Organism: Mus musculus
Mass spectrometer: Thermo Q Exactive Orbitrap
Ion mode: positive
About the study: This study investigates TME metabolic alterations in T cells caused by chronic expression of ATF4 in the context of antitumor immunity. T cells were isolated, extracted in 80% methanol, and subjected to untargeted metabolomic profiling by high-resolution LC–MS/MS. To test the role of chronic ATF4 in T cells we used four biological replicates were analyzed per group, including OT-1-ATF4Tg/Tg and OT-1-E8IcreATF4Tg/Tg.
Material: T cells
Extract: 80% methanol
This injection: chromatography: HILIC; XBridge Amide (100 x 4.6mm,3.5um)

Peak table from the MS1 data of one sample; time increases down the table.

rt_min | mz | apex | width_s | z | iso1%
13.56 | 121.0688 | 1.6e4 | 14 | - | -
13.62 | 118.0910 | 3.4e4 | 19 | - | -
13.62 | 146.1702 | 3.1e4 | 19 | - | -
13.65 | 230.1396 | 4.1e5 | 450 | - | -
13.65 | 184.1078 | 5.8e4 | 230 | - | -
13.65 | 651.1138 | 4.1e4 | 16 | - | -
13.65 | 274.2738 | 2.5e4 | 96 | - | -
13.65 | 673.0953 | 2.4e4 | 16 | - | -
13.65 | 343.2334 | 2.0e4 | 11 | - | -
13.65 | 431.3867 | 1.9e4 | 16 | - | -
13.65 | 132.1429 | 1.8e4 | 30 | - | -
13.65 | 225.2070 | 1.7e4 | 7 | - | -
13.65 | 124.0238 | 1.6e4 | 33 | - | -
13.68 | 231.1238 | 4.1e4 | 424 | - | -
13.68 | 201.1232 | 1.9e4 | 150 | - | -
13.68 | 435.3150 | 1.9e4 | 24 | - | -
13.68 | 184.1807 | 1.8e4 | 33 | - | -
13.71 | 103.1229 | 3.9e4 | 64 | - | -
13.71 | 148.0602 | 2.0e4 | 164 | - | -
13.71 | 156.1494 | 2.0e4 | 56 | - | -
13.71 | 212.1391 | 1.8e4 | 51 | - | -
13.74 | 225.1343 | 2.3e4 | 94 | - | -
13.74 | 213.1131 | 2.2e4 | 171 | - | -
13.74 | 200.1278 | 1.8e4 | 38 | - | -
13.74 | 147.0550 | 1.7e4 | 110 | - | -
13.77 | 505.9740 | 2.0e5 | 12 | - | -
13.77 | 522.9871 | 3.6e4 | 11 | - | -
13.77 | 549.9380 | 2.5e4 | 31 | - | -
13.77 | 376.2580 | 1.8e4 | 11 | - | -
13.80 | 132.1201 | 4.4e4 | 54 | - | -
13.80 | 112.0504 | 4.1e4 | 462 | - | -
13.83 | 119.0833 | 2.5e4 | 357 | - | -
13.83 | 124.0757 | 1.8e4 | 56 | - | -
13.88 | 132.0971 | 1.6e5 | 31 | - | -
13.88 | 132.1119 | 3.9e4 | 28 | - | -
13.88 | 271.2375 | 3.4e4 | 28 | - | -
13.91 | 202.8858 | 2.3e4 | 110 | - | -
13.91 | 133.0688 | 1.8e4 | 40 | - | -
13.94 | 146.1590 | 7.7e4 | 35 | - | -
14.03 | 257.2221 | 3.1e4 | 24 | - | -
14.03 | 272.1501 | 2.7e4 | 178 | - | -
14.03 | 102.0662 | 2.5e4 | 300 | - | -
14.03 | 189.1021 | 1.6e4 | 26 | - | -
14.06 | 132.0970 | 1.8e5 | 28 | - | -
14.06 | 501.0180 | 1.3e5 | 16 | - | -
14.06 | 521.9473 | 9.1e4 | 19 | - | -
14.06 | 106.0498 | 6.8e4 | 334 | - | -
14.06 | 527.9569 | 5.6e4 | 16 | - | -
14.06 | 118.0918 | 3.3e4 | 30 | - | -
14.06 | 183.0763 | 3.0e4 | 366 | - | -
14.06 | 181.1082 | 2.0e4 | 131 | - | -
14.06 | 194.0922 | 1.9e4 | 40 | - | -
14.06 | 136.0867 | 1.6e4 | 9 | - | -
14.09 | 543.9309 | 4.7e4 | 12 | - | -
14.09 | 165.1134 | 4.1e4 | 129 | - | -
14.09 | 522.9872 | 3.5e4 | 16 | - | -
14.09 | 565.9802 | 2.2e4 | 31 | - | -
14.09 | 229.1179 | 2.0e4 | 349 | - | -
14.09 | 228.2318 | 2.0e4 | 283 | - | -
14.09 | 180.1017 | 1.9e4 | 26 | - | -
14.09 | 208.0749 | 1.9e4 | 7 | - | -
14.09 | 124.0239 | 1.6e4 | 35 | - | -
14.12 | 118.0904 | 4.2e4 | 40 | - | -
14.12 | 546.9856 | 3.5e4 | 19 | - | -
14.12 | 251.1499 | 1.8e4 | 77 | - | -
14.15 | 132.0971 | 1.7e5 | 26 | - | -
14.15 | 132.0845 | 4.9e4 | 47 | - | -
14.15 | 565.9109 | 2.6e4 | 37 | - | -
14.15 | 586.9932 | 2.3e4 | 9 | - | -
14.15 | 244.1653 | 1.8e4 | 28 | - | -
14.17 | 153.0653 | 2.1e4 | 23 | - | -
14.17 | 236.1220 | 1.9e4 | 94 | - | -
14.17 | 121.0688 | 1.7e4 | 54 | - | -
14.17 | 164.1280 | 1.6e4 | 166 | - | -
14.20 | 132.1196 | 4.1e4 | 44 | - | -
14.20 | 60.0575 | 1.7e4 | 47 | - | -
14.23 | 166.0795 | 3.1e4 | 199 | - | -
14.23 | 80.9930 | 1.7e4 | 121 | - | -
14.23 | 61.0479 | 1.5e4 | 54 | - | -
14.26 | 204.2261 | 2.1e4 | 107 | - | -
14.29 | 173.1647 | 6.3e4 | 42 | - | -
14.29 | 154.0442 | 1.6e4 | 66 | - | -
14.32 | 159.0996 | 1.6e4 | 117 | - | -
14.32 | 167.1007 | 1.6e4 | 73 | - | -
14.35 | 229.1543 | 1.0e5 | 482 | - | -
14.35 | 189.1231 | 8.2e4 | 482 | - | -
14.35 | 118.0904 | 4.1e4 | 37 | - | -
14.35 | 178.1336 | 2.0e4 | 157 | - | -
14.35 | 195.1490 | 1.9e4 | 91 | - | -
14.35 | 157.0800 | 1.7e4 | 28 | - | -
14.35 | 153.0652 | 1.7e4 | 17 | - | -
14.38 | 545.9802 | 1.3e5 | 31 | - | -
14.38 | 541.0239 | 1.2e5 | 21 | 1 | 14
14.38 | 561.9528 | 6.4e4 | 33 | - | -
14.38 | 562.9923 | 5.3e4 | 19 | - | -
14.38 | 567.9618 | 3.7e4 | 31 | - | -
14.38 | 121.0840 | 3.7e4 | 374 | - | -
14.38 | 605.9165 | 2.1e4 | 28 | - | -
14.38 | 581.0032 | 2.0e4 | 24 | - | -
14.38 | 124.0758 | 1.7e4 | 12 | - | -
14.38 | 148.0872 | 1.6e4 | 94 | - | -
14.38 | 202.1435 | 1.6e4 | 66 | - | -
14.41 | 118.0827 | 5.4e4 | 30 | - | -
14.41 | 583.9359 | 3.2e4 | 37 | - | -
14.41 | 152.1181 | 1.7e4 | 72 | - | -
14.47 | 210.1001 | 2.4e4 | 128 | - | -
14.47 | 586.9924 | 2.2e4 | 17 | - | -
14.47 | 192.1381 | 1.7e4 | 21 | - | -
14.47 | 146.1849 | 1.7e4 | 23 | - | -
14.47 | 199.0386 | 1.6e4 | 17 | - | -
14.47 | 154.1224 | 1.6e4 | 33 | - | -
14.49 | 132.1179 | 3.4e4 | 28 | - | -
14.49 | 227.0692 | 1.6e4 | 70 | - | -
14.52 | 394.2884 | 3.4e4 | 134 | - | -
14.52 | 146.1448 | 1.9e4 | 65 | - | -
14.52 | 338.1610 | 1.6e4 | 72 | - | -
14.55 | 198.2088 | 1.2e5 | 26 | - | -
14.61 | 75.0634 | 2.0e4 | 230 | - | -
14.67 | 258.6619 | 2.4e4 | 10 | - | -
14.73 | 390.9581 | 2.2e4 | 26 | - | -
14.76 | 158.9218 | 1.0e5 | 312 | - | -
14.76 | 187.1261 | 8.1e4 | 374 | - | -
14.76 | 180.9037 | 6.7e4 | 189 | - | -
14.76 | 91.0582 | 3.6e4 | 355 | - | -
14.76 | 84.0573 | 2.6e4 | 127 | - | -
14.76 | 225.1342 | 1.7e4 | 25 | - | -
14.79 | 118.0905 | 4.4e4 | 25 | - | -
14.79 | 183.1238 | 3.0e4 | 178 | - | -
14.79 | 98.9187 | 2.5e4 | 262 | - | -
14.79 | 82.9448 | 1.6e4 | 14 | - | -
14.79 | 269.1069 | 1.6e4 | 18 | - | -
14.82 | 147.0762 | 4.8e4 | 434 | - | -
14.82 | 83.0629 | 1.9e4 | 14 | - | -
14.87 | 132.0977 | 2.2e5 | 28 | - | -
14.87 | 133.1072 | 6.2e4 | 277 | - | -
14.87 | 132.1191 | 4.4e4 | 33 | - | -
14.87 | 217.1543 | 1.6e4 | 61 | - | -
14.90 | 132.0968 | 1.9e5 | 65 | - | -
14.90 | 146.1592 | 9.7e4 | 68 | - | -
14.90 | 139.0976 | 2.4e4 | 207 | - | -
14.90 | 124.0757 | 1.7e4 | 101 | - | -
14.90 | 278.8803 | 1.7e4 | 148 | - | -
14.99 | 74.0600 | 4.7e5 | 177 | - | -
14.99 | 149.1282 | 4.9e4 | 21 | - | -
14.99 | 132.0847 | 4.3e4 | 31 | - | -
15.02 | 146.1450 | 1.7e4 | 31 | - | -
15.05 | 118.0901 | 4.5e4 | 40 | - | -
15.05 | 166.0931 | 2.2e4 | 12 | - | -
15.05 | 182.1367 | 1.8e4 | 161 | - | -
15.08 | 118.0826 | 3.9e4 | 26 | - | -
15.08 | 431.3866 | 1.9e4 | 89 | - | -
15.08 | 239.2226 | 1.6e4 | 47 | - | -
15.11 | 242.6415 | 8.8e4 | 12 | 2 | 21
15.11 | 484.2758 | 6.4e4 | 14 | - | -
15.11 | 112.0756 | 2.0e4 | 119 | - | -
15.14 | 146.1598 | 8.8e4 | 79 | - | -
15.14 | 192.0393 | 2.2e4 | 33 | - | -
15.14 | 183.1491 | 2.2e4 | 186 | - | -
15.14 | 138.9382 | 2.1e4 | 40 | - | -
15.17 | 153.0655 | 1.7e4 | 31 | - | -
15.19 | 146.0922 | 2.0e4 | 87 | - | -
15.19 | 257.1489 | 1.6e4 | 9 | - | -
15.19 | 208.0133 | 1.6e4 | 59 | - | -
15.22 | 161.1071 | 1.8e4 | 119 | - | -
15.22 | 224.1853 | 1.6e4 | 56 | - | -
15.25 | 132.1426 | 2.4e4 | 105 | - | -
15.25 | 132.0774 | 1.6e4 | 24 | - | -
15.25 | 192.1379 | 1.6e4 | 60 | - | -
15.28 | 178.0238 | 3.2e4 | 49 | - | -
15.31 | 170.0574 | 2.1e5 | 86 | - | -
15.31 | 142.0263 | 1.1e5 | 70 | - | -
15.31 | 146.1697 | 6.9e4 | 17 | - | -
15.31 | 231.1699 | 5.2e4 | 402 | - | -
15.31 | 176.1391 | 4.8e4 | 176 | - | -
15.31 | 229.2020 | 2.3e4 | 209 | - | -
15.31 | 146.1747 | 2.1e4 | 93 | - | -
15.31 | 225.2069 | 1.8e4 | 37 | - | -
15.31 | 274.2736 | 1.8e4 | 70 | - | -
15.34 | 393.2851 | 1.4e5 | 84 | - | -
15.34 | 399.1436 | 1.1e5 | 33 | - | -
15.34 | 164.0081 | 1.6e4 | 38 | - | -
15.37 | 103.0501 | 1.8e4 | 33 | - | -
15.40 | 61.0479 | 1.6e4 | 143 | - | -
15.46 | 60.0575 | 1.7e4 | 68 | - | -
15.46 | 156.1494 | 1.6e4 | 89 | - | -
15.49 | 156.0418 | 3.7e5 | 77 | - | -
15.49 | 146.1590 | 7.7e4 | 89 | - | -
15.49 | 286.2483 | 3.2e4 | 178 | - | -
15.49 | 173.0919 | 2.9e4 | 335 | - | -
15.49 | 230.1577 | 1.7e4 | 54 | - | -
15.49 | 194.1286 | 1.6e4 | 35 | - | -
15.52 | 133.0792 | 4.6e4 | 365 | - | -
15.52 | 193.9976 | 2.4e4 | 91 | - | -
15.52 | 153.0654 | 1.6e4 | 7 | - | -
15.52 | 98.0600 | 1.6e4 | 35 | - | -
15.60 | 203.1500 | 9.2e4 | 19 | - | -
15.60 | 146.1602 | 8.9e4 | 16 | - | -
15.60 | 166.0801 | 2.3e4 | 18 | - | -
15.60 | 400.1472 | 2.1e4 | 30 | - | -
15.60 | 215.2228 | 2.0e4 | 176 | - | -
15.63 | 184.1330 | 1.7e4 | 119 | - | -
15.66 | 83.0628 | 1.7e4 | 14 | - | -
15.69 | 215.1387 | 5.7e4 | 374 | - | -
15.69 | 132.0849 | 4.8e4 | 42 | - | -
15.69 | 152.0539 | 4.4e4 | 270 | - | -
15.69 | 132.0608 | 2.3e4 | 228 | - | -
15.69 | 77.0709 | 1.7e4 | 40 | - | -
15.72 | 74.0600 | 4.5e5 | 9 | - | -
15.72 | 132.1189 | 3.7e4 | 31 | - | -
15.72 | 200.8937 | 2.7e4 | 196 | - | -
15.72 | 276.1337 | 2.5e4 | 235 | - | -
15.72 | 261.1231 | 1.9e4 | 136 | - | -
15.75 | 133.0315 | 5.9e4 | 402 | - | -
15.75 | 157.1802 | 3.5e4 | 49 | - | -
15.75 | 148.0871 | 1.7e4 | 10 | - | -
15.75 | 180.1015 | 1.6e4 | 91 | - | -
15.78 | 157.1781 | 7.4e4 | 47 | - | -
15.78 | 157.1597 | 4.0e4 | 35 | - | -
15.84 | 157.1622 | 9.4e4 | 26 | - | -
15.84 | 163.1115 | 2.6e4 | 315 | - | -
15.92 | 251.1993 | 4.4e4 | 47 | - | -
15.92 | 162.8992 | 2.3e4 | 251 | - | -
15.92 | 191.1176 | 1.6e4 | 16 | - | -
15.95 | 187.1075 | 2.9e4 | 200 | - | -
15.98 | 60.0446 | 4.8e5 | 23 | - | -
15.98 | 157.1561 | 2.6e4 | 35 | - | -
15.98 | 215.1023 | 1.7e4 | 56 | - | -
16.01 | 214.1182 | 2.4e4 | 399 | - | -
16.01 | 110.0712 | 1.7e4 | 87 | - | -
16.04 | 140.1432 | 1.3e5 | 54 | 1 | 9
16.04 | 349.3084 | 9.8e4 | 38 | 1 | 16
16.04 | 157.1468 | 3.8e4 | 50 | - | -
16.04 | 118.0921 | 2.5e4 | 19 | - | -
16.04 | 180.0765 | 2.4e4 | 352 | - | -
16.04 | 157.1843 | 2.4e4 | 17 | - | -
16.04 | 181.1080 | 2.3e4 | 89 | - | -
16.04 | 192.1380 | 1.7e4 | 54 | - | -
16.07 | 157.1494 | 2.6e4 | 30 | - | -
16.07 | 157.1823 | 1.9e4 | 61 | - | -
16.07 | 132.1427 | 1.7e4 | 30 | - | -
16.10 | 157.1765 | 1.4e5 | 50 | - | -
16.10 | 262.9773 | 1.8e4 | 24 | - | -
16.10 | 138.9382 | 1.8e4 | 63 | - | -
16.10 | 184.1807 | 1.7e4 | 33 | - | -
16.12 | 61.0398 | 1.0e5 | 479 | - | -
16.12 | 179.0635 | 8.3e4 | 571 | - | -
16.12 | 118.0827 | 4.0e4 | 28 | - | -
16.12 | 173.1647 | 3.3e4 | 66 | - | -
16.12 | 281.2330 | 3.2e4 | 49 | - | -
16.12 | 274.2485 | 2.7e4 | 49 | - | -
16.12 | 236.1219 | 1.8e4 | 99 | - | -
16.12 | 210.1234 | 1.7e4 | 129 | - | -
16.15 | 96.9217 | 7.6e4 | 279 | - | -
16.15 | 157.1914 | 3.5e4 | 31 | - | -
16.15 | 351.3053 | 3.4e4 | 38 | - | -
16.15 | 114.8928 | 1.8e4 | 56 | - | -
16.18 | 132.0968 | 1.9e5 | 43 | - | -
16.18 | 157.1629 | 1.6e5 | 33 | - | -
16.18 | 112.8956 | 7.0e4 | 328 | - | -
16.18 | 245.1280 | 3.4e4 | 341 | - | -
16.18 | 212.1391 | 2.1e4 | 127 | - | -
16.18 | 163.0863 | 1.7e4 | 80 | - | -
16.21 | 118.0819 | 5.2e4 | 63 | - | -
16.21 | 130.0651 | 2.9e4 | 293 | - | -
16.21 | 407.9845 | 2.6e4 | 99 | - | -
16.21 | 152.8881 | 2.3e4 | 200 | - | -
16.21 | 133.0688 | 2.0e4 | 148 | - | -
16.21 | 251.1499 | 1.9e4 | 75 | - | -
16.21 | 217.1543 | 1.7e4 | 108 | - | -
16.27 | 342.1803 | 1.6e4 | 119 | - | -
16.30 | 132.1194 | 4.1e4 | 49 | - | -
16.30 | 157.1933 | 3.3e4 | 19 | - | -
16.30 | 146.1848 | 1.8e4 | 19 | - | -
16.30 | 190.1436 | 1.7e4 | 47 | - | -
16.33 | 118.0905 | 5.0e4 | 61 | - | -
16.33 | 706.0784 | 4.0e4 | 10 | - | -
16.33 | 182.0921 | 3.8e4 | 547 | - | -
16.36 | 174.1276 | 1.7e5 | 1086 | - | -
16.36 | 268.1036 | 1.3e5 | 459 | - | -
16.36 | 390.9581 | 3.3e4 | 84 | - | -
16.36 | 234.1485 | 3.0e4 | 330 | - | -
16.36 | 255.2426 | 2.8e4 | 40 | - | -
16.36 | 204.2261 | 2.2e4 | 85 | - | -
16.36 | 95.0239 | 1.8e4 | 28 | - | -
16.36 | 216.8803 | 1.7e4 | 16 | - | -
16.39 | 64.0159 | 4.5e5 | 33 | - | -
16.39 | 132.0969 | 1.6e5 | 56 | - | -
16.39 | 157.1633 | 1.2e5 | 51 | - | -
16.39 | 823.4248 | 3.6e4 | 10 | - | -
16.39 | 274.2736 | 1.8e4 | 19 | - | -
16.39 | 159.0994 | 1.8e4 | 42 | - | -
16.39 | 244.1185 | 1.6e4 | 37 | - | -
16.42 | 203.1387 | 5.9e4 | 480 | - | -
16.42 | 212.8514 | 2.5e4 | 293 | - | -
16.42 | 166.0787 | 2.5e4 | 108 | - | -
16.42 | 152.1182 | 1.8e4 | 70 | - | -
16.42 | 161.1070 | 1.7e4 | 31 | - | -
16.44 | 94.9295 | 6.4e4 | 369 | - | -
16.44 | 132.1099 | 5.2e4 | 28 | - | -
16.44 | 337.1710 | 2.7e4 | 126 | - | -
16.44 | 154.1224 | 1.6e4 | 91 | - | -
16.47 | 132.1059 | 1.9e5 | 57 | - | -
16.47 | 144.0654 | 7.4e4 | 455 | - | -
16.47 | 196.8776 | 5.7e4 | 279 | - | -
16.47 | 823.7585 | 4.0e4 | 9 | - | -
16.47 | 823.5925 | 3.7e4 | 14 | 3 | 95
16.47 | 706.2235 | 3.1e4 | 14 | - | -
16.47 | 239.2225 | 1.6e4 | 24 | - | -
16.50 | 60.0446 | 4.6e5 | 14 | - | -
16.50 | 160.9012 | 1.3e5 | 326 | - | -
16.50 | 175.1076 | 3.4e4 | 246 | - | -
16.50 | 706.3657 | 2.2e4 | 9 | - | -
16.53 | 199.1075 | 8.1e4 | 425 | - | -
16.53 | 185.0918 | 5.9e4 | 583 | - | -
16.53 | 218.8595 | 2.5e4 | 51 | - | -
16.53 | 243.1336 | 1.9e4 | 319 | - | -
16.53 | 227.1023 | 1.6e4 | 31 | - | -
16.53 | 184.9198 | 1.6e4 | 30 | - | -
16.56 | 74.0600 | 4.6e5 | 42 | - | -
16.56 | 157.1645 | 8.2e4 | 24 | - | -
16.56 | 132.1200 | 4.2e4 | 24 | - | -
16.56 | 207.0873 | 2.7e4 | 362 | - | -
16.59 | 260.1964 | 8.1e4 | 17 | - | -
16.59 | 200.1642 | 8.1e4 | 519 | - | -
16.59 | 176.0916 | 6.0e4 | 545 | - | -
16.59 | 159.1682 | 5.5e4 | 246 | - | -
16.59 | 182.0810 | 2.6e4 | 394 | - | -
16.62 | 132.0845 | 4.4e4 | 52 | - | -
16.65 | 166.0933 | 2.1e4 | 40 | - | -
16.68 | 828.0863 | 1.4e5 | 12 | 3 | 78
16.68 | 130.0498 | 9.5e4 | 423 | - | -
16.68 | 710.2189 | 5.8e4 | 12 | - | -
16.68 | 114.8928 | 1.9e4 | 40 | - | -
16.68 | 831.9150 | 1.6e4 | 12 | - | -
16.71 | 76.0393 | 2.5e5 | 171 | - | -
16.71 | 827.9189 | 1.3e5 | 9 | 3 | 108
16.71 | 709.9318 | 7.6e4 | 12 | - | -
16.71 | 710.0757 | 6.2e4 | 16 | - | -
16.71 | 709.7890 | 4.7e4 | 9 | - | -
16.71 | 114.0661 | 4.1e4 | 449 | - | -
16.71 | 827.7520 | 3.4e4 | 10 | - | -
16.71 | 709.6453 | 2.2e4 | 12 | - | -
16.71 | 132.1426 | 2.0e4 | 33 | - | -
16.71 | 431.3865 | 1.7e4 | 30 | - | -
16.73 | 198.2087 | 2.0e5 | 7 | - | -
16.73 | 132.1079 | 1.7e5 | 7 | - | -
16.73 | 710.3611 | 3.8e4 | 16 | - | -
16.73 | 288.1952 | 3.3e4 | 148 | - | -
16.73 | 121.0687 | 1.7e4 | 82 | - | -
16.73 | 156.1493 | 1.6e4 | 61 | - | -
16.76 | 118.0818 | 4.8e4 | 63 | - | -
16.76 | 153.0658 | 2.0e4 | 94 | - | -
16.82 | 118.0904 | 4.7e4 | 23 | - | -
16.82 | 197.0919 | 2.4e4 | 303 | - | -
16.82 | 95.0239 | 2.0e4 | 208 | - | -
16.82 | 251.1994 | 2.0e4 | 57 | - | -
16.85 | 133.0968 | 2.5e5 | 35 | - | -
16.85 | 132.0970 | 1.6e5 | 52 | - | -
16.85 | 164.0916 | 1.6e5 | 464 | - | -
16.85 | 134.1059 | 1.0e5 | 428 | - | -
16.85 | 215.2227 | 2.3e4 | 171 | - | -
16.85 | 161.1106 | 2.0e4 | 269 | - | -
16.85 | 148.0603 | 1.9e4 | 66 | - | -
16.85 | 349.3082 | 1.6e4 | 14 | - | -
16.88 | 135.0802 | 2.4e4 | 234 | - | -
16.88 | 173.0783 | 1.9e4 | 23 | - | -
16.88 | 164.1279 | 1.6e4 | 19 | - | -
16.91 | 213.0745 | 1.1e5 | 35 | - | -
16.91 | 146.1597 | 7.2e4 | 42 | - | -
16.91 | 200.1835 | 4.6e4 | 732 | - | -
16.91 | 118.0906 | 4.6e4 | 52 | - | -
16.91 | 132.0849 | 4.1e4 | 14 | - | -
16.91 | 158.1174 | 3.9e4 | 692 | - | -
16.94 | 212.1026 | 6.0e4 | 358 | - | -
16.94 | 235.0564 | 4.2e4 | 31 | - | -
16.94 | 211.1074 | 2.3e4 | 368 | - | -
16.94 | 219.0825 | 2.2e4 | 30 | - | -
16.94 | 251.0303 | 2.0e4 | 12 | - | -
16.94 | 132.0895 | 1.8e4 | 16 | - | -
16.97 | 197.1006 | 1.2e5 | 31 | - | -
16.97 | 209.0918 | 6.8e4 | 516 | - | -
16.97 | 132.1198 | 4.5e4 | 16 | - | -
16.97 | 246.1808 | 4.0e4 | 23 | - | -
17.00 | 155.0812 | 6.8e4 | 595 | - | -
17.00 | 118.0823 | 5.0e4 | 94 | - | -
17.00 | 158.1756 | 3.2e4 | 33 | - | -
17.00 | 84.0572 | 2.0e4 | 14 | - | -
17.00 | 186.1598 | 1.7e4 | 56 | - | -
17.00 | 172.1693 | 1.7e4 | 14 | - | -
17.00 | 178.1335 | 1.6e4 | 19 | - | -
17.02 | 176.1160 | 4.5e4 | 31 | - | -
17.02 | 175.1309 | 2.3e4 | 195 | - | -
17.02 | 269.1068 | 2.0e4 | 122 | - | -
17.05 | 198.1234 | 1.8e4 | 347 | - | -
17.08 | 146.1591 | 8.1e4 | 28 | - | -
17.08 | 136.0215 | 2.0e4 | 277 | - | -
17.08 | 177.1228 | 1.6e4 | 16 | - | -
17.11 | 159.0762 | 2.1e4 | 330 | - | -
17.11 | 192.1379 | 2.0e4 | 28 | - | -
17.11 | 167.1007 | 1.8e4 | 45 | - | -
